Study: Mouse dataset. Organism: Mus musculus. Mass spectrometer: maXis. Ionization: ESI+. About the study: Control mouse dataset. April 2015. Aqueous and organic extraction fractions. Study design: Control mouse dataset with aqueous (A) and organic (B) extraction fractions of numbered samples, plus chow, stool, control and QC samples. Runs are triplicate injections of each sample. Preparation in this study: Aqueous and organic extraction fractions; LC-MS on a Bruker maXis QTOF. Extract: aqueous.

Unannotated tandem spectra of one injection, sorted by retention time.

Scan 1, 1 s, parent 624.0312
393.9668 3
455.9866 3
475.9927 3
477.9885 5
540.0044 13
558.0143 4
622.0284 100
624.0314 2

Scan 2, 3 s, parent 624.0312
393.9696 3
413.9771 2
455.9843 3
475.9903 3
477.9884 6
540.0046 14
541.0082 2
558.0149 4
622.0278 100
624.0322 2

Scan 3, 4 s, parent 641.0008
299.0049 21
309.2536 22
356.9059 20
428.4208 21
458.0095 22
519.9971 35
542.0265 21
562.0247 25
601.0909 21
602.0150 100

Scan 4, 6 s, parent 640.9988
316.9480 24
455.9901 29
473.9257 30
532.2758 24
538.0015 25
541.9709 25
542.0219 24
602.0206 100
603.0314 28
637.9661 24

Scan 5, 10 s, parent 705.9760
191.9533 19
381.9769 16
394.9956 17
447.7391 23
491.9448 16
602.0243 54
622.0052 21
644.0156 69
685.9891 24
705.9755 100

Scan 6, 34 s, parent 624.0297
393.9683 2
413.9764 2
455.9850 3
475.9935 3
477.9880 5
540.0059 12
558.0156 4
622.0285 100
624.0301 3

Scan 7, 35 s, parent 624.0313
393.9690 2
455.9879 3
475.9913 3
477.9880 4
540.0046 13
558.0150 4
622.0284 100
624.0308 3

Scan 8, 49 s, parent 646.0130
311.9893 9
328.0014 12
408.9243 10
412.8617 9
500.2727 10
602.0082 11
603.9288 10
642.9924 11
644.0084 100
646.0097 12

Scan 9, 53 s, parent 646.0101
126.0514 11
222.1156 10
414.0999 10
443.7136 11
495.3039 12
511.9221 12
530.4403 11
532.2340 11
573.3665 10
644.0079 100

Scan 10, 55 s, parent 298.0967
119.0156 7
136.0602 100
137.9384 8
158.9182 12
186.9241 10
224.0121 7
233.9648 8
257.2503 10
258.8878 8
278.8992 8

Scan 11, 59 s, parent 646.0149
185.9921 9
199.0630 8
372.9140 8
477.3501 9
569.6083 9
581.2328 9
591.1152 11
602.0205 9
644.0084 100
644.0897 16

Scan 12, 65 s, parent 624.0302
393.9692 4
455.9845 2
475.9893 3
477.9879 5
540.0049 12
558.0133 4
622.0281 100
624.0305 3

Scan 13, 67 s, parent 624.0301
393.9700 2
455.9861 3
475.9906 3
477.9884 4
540.0041 11
558.0157 4
622.0279 100
624.0318 3

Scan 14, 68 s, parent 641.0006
214.9158 19
379.3635 19
475.9769 18
562.0026 19
582.0054 19
595.1914 26
602.0179 100
603.0210 27
604.0131 40
621.9966 19

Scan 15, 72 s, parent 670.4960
269.9419 8
309.9517 7
387.4533 9
455.9779 10
464.8448 8
477.9904 12
540.0087 12
622.0237 100
623.0374 47
624.0336 19

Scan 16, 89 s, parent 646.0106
245.0770 6
374.2910 6
388.9277 6
389.8702 8
437.8682 8
489.5451 7
631.2427 6
643.4948 7
644.0088 100
646.0095 23

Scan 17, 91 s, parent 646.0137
355.1971 10
358.1366 11
367.9727 9
387.2968 12
437.5269 13
492.3013 9
568.9672 9
626.5366 12
644.0085 100
644.1120 9

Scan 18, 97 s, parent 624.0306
393.9704 3
477.9876 5
540.0046 10
558.0162 4
622.0281 100
624.0331 2

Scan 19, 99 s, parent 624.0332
393.9707 2
475.9928 3
477.9878 5
540.0058 12
558.0145 4
622.0284 100
624.0328 3

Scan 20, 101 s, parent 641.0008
325.8495 14
339.0171 14
411.3910 12
425.9197 14
455.9756 17
526.5287 20
540.0125 19
602.0246 100
603.0222 38
637.9722 14

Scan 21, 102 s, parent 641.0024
297.9904 19
380.9195 20
500.7224 19
536.0564 19
582.0125 68
597.9584 21
602.0236 100
603.0156 26
604.0021 23
637.9910 24

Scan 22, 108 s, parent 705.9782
334.0555 18
338.9585 17
471.9517 18
602.0166 47
622.0461 19
644.0089 74
645.0146 19
685.9669 38
703.9358 17
705.9769 100

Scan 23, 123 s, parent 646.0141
220.9331 5
264.9139 6
393.9760 5
422.2152 6
458.1459 6
539.1486 6
568.4171 5
603.0835 5
644.0068 100
646.0125 7

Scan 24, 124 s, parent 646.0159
332.9364 9
343.9418 9
438.4393 9
444.6595 10
477.9897 11
553.6721 10
557.9746 10
582.0059 10
644.0112 100
646.0178 13

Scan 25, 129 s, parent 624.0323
393.9697 3
413.9768 2
415.9713 2
455.9854 2
475.9925 3
477.9865 5
540.0045 11
558.0145 5
622.0280 100
624.0325 2

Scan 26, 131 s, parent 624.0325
393.9673 3
475.9926 3
477.9881 5
540.0041 11
541.0057 2
558.0155 4
622.0283 100
624.0305 3

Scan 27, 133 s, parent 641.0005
248.9776 13
251.0608 12
393.9768 14
517.9959 15
521.9902 21
538.0139 12
582.0108 27
602.0296 100
603.0331 20
622.0293 16

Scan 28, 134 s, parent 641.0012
245.9533 13
287.9385 13
369.8266 14
416.9520 13
459.9749 20
542.0044 15
562.0038 14
602.0190 100
603.0233 15
623.0245 15

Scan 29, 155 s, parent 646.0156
152.0561 7
310.1676 8
428.7791 7
465.1411 7
475.5645 7
522.0447 7
522.4540 7
545.2141 7
622.0214 9
644.0072 100

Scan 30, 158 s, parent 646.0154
336.9792 8
352.8417 10
414.8455 8
464.7377 10
480.3069 9
500.3528 8
523.2822 9
587.5640 10
620.4489 9
644.0045 100

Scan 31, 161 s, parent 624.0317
393.9700 3
455.9863 3
475.9923 3
477.9884 4
540.0047 11
558.0146 4
622.0287 100
624.0325 2

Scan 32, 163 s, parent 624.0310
393.9699 3
475.9921 3
477.9887 5
540.0046 12
558.0137 4
622.0278 100
624.0300 2

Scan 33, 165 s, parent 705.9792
159.1089 19
207.1130 42
227.1086 20
302.1342 100
417.1714 19
602.0229 69
644.0168 34
668.5137 19
695.9590 22
705.9822 63

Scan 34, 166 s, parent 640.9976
311.8558 17
350.7850 17
518.0125 19
521.9811 21
540.0015 22
582.0260 20
602.0170 100
602.1157 17
603.0168 24
622.0356 16

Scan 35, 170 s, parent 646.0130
141.0765 9
212.0933 10
275.1693 11
322.9031 10
388.9042 11
446.2284 9
467.0616 11
509.9113 9
558.2609 9
644.0068 100

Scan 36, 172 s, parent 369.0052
127.0836 63
245.9520 63
247.9275 93
275.9456 70
289.9478 57
292.7231 64
313.9413 100
323.2192 58
341.2284 92
353.9562 62

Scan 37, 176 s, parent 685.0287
200.0723 8
539.9866 10
540.0173 23
551.7488 9
576.3970 8
602.0067 11
622.0266 100
623.0305 31
644.0200 11
654.7509 10

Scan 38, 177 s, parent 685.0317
367.1640 10
489.1537 11
494.7155 10
540.0050 16
543.0881 12
569.4612 10
602.0239 11
622.0263 100
623.0319 21
640.0202 10

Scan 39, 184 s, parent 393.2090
100.9676 15
149.0252 15
193.0718 20
199.0477 13
241.0624 11
247.9343 24
297.9907 12
329.1754 12
377.9581 14
393.2102 100

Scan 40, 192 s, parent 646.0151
225.1007 10
321.2246 10
492.9021 10
506.4436 10
533.0152 11
535.1999 11
603.0267 15
606.8328 15
622.0237 11
644.0084 100

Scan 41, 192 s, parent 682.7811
185.0948 14
351.1020 10
384.1777 11
530.7341 11
540.0114 15
559.0102 16
575.7234 10
607.0731 10
622.0275 100
623.0267 38

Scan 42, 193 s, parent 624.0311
393.9707 2
475.9931 3
477.9875 5
540.0059 11
558.0161 3
622.0280 100
624.0317 3

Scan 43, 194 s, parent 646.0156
136.0549 8
147.0771 13
201.0757 8
244.0936 8
357.2218 9
455.9928 8
477.2589 9
539.7951 9
643.7449 8
644.0092 100

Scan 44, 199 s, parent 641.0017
350.9455 20
364.1348 14
436.1878 14
518.0001 22
561.9805 23
573.9535 19
582.0121 16
602.0204 100
603.0149 23
628.6011 15

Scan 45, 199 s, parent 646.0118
129.1020 20
201.1134 15
323.9951 16
441.2400 17
480.5168 15
490.8764 16
526.1000 17
551.6743 17
593.8187 16
644.0094 100

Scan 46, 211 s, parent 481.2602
116.0725 9
149.0265 10
156.0958 9
212.0180 9
239.9787 10
260.0772 10
334.3976 9
376.9951 8
431.2471 9
481.2594 100

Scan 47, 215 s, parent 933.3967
159.1121 32
205.1176 100
213.0854 59
244.0948 25
326.1740 27
454.2251 34
528.1818 35
528.2120 28
656.2416 27
880.3926 41

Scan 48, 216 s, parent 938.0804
205.1178 46
213.0865 52
219.1300 100
220.1357 26
318.2041 27
326.1698 57
510.1796 29
622.0388 26
884.8932 27
885.3966 33

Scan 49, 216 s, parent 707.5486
118.0834 22
183.1467 23
185.0894 100
205.1149 30
213.0850 31
326.1677 25
553.2650 18
602.0309 21
622.0034 22
705.9897 32

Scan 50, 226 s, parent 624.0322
331.9522 2
351.9611 2
393.9698 3
455.9854 3
475.9922 3
477.9890 5
540.0049 12
558.0139 4
622.0278 100
624.0300 3

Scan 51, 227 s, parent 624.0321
393.9697 3
413.9757 3
455.9858 3
475.9908 3
477.9881 5
540.0046 13
558.0153 6
622.0285 100
624.0314 3

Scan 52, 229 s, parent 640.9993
129.0987 17
205.1032 17
301.1494 17
455.9830 18
500.5048 17
517.9899 16
562.0031 17
582.0062 17
602.0215 100
603.0130 28

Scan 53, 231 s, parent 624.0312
393.9707 3
475.9912 3
477.9870 5
540.0059 12
558.0133 4
622.0284 100
624.0306 2

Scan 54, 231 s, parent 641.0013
227.0627 18
297.1978 20
460.5050 16
517.9991 23
522.2366 19
582.0175 17
602.0201 100
603.0406 23
622.0320 22
638.5452 18

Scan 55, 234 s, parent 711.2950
102.0530 34
106.0503 39
129.1006 100
185.0927 27
196.0605 20
209.0932 26
213.0875 25
226.1192 29
309.2015 21
625.3177 24

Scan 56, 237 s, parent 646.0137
102.0504 12
166.0619 11
171.0694 12
311.1501 11
411.7509 11
485.2576 11
523.3148 14
602.0139 15
630.9787 11
644.0106 100

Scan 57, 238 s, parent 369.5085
100.9710 100
126.0047 71
227.1149 78
229.9257 74
247.9335 90
271.9299 84
288.9854 97
289.9808 82
310.9887 84
323.2220 83

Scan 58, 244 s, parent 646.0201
129.1019 15
185.1083 11
256.1190 12
259.1505 12
371.2634 11
439.0353 11
500.7450 13
511.2698 11
517.8111 12
644.0113 100

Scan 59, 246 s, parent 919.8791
167.0798 44
185.0678 44
185.0911 77
213.0875 100
214.0960 54
327.1678 43
413.1653 44
454.2259 44
460.2013 74
622.0400 42

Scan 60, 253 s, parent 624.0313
393.9710 3
455.9877 2
475.9929 3
477.9881 6
540.0038 10
558.0136 4
622.0285 100
624.0312 3
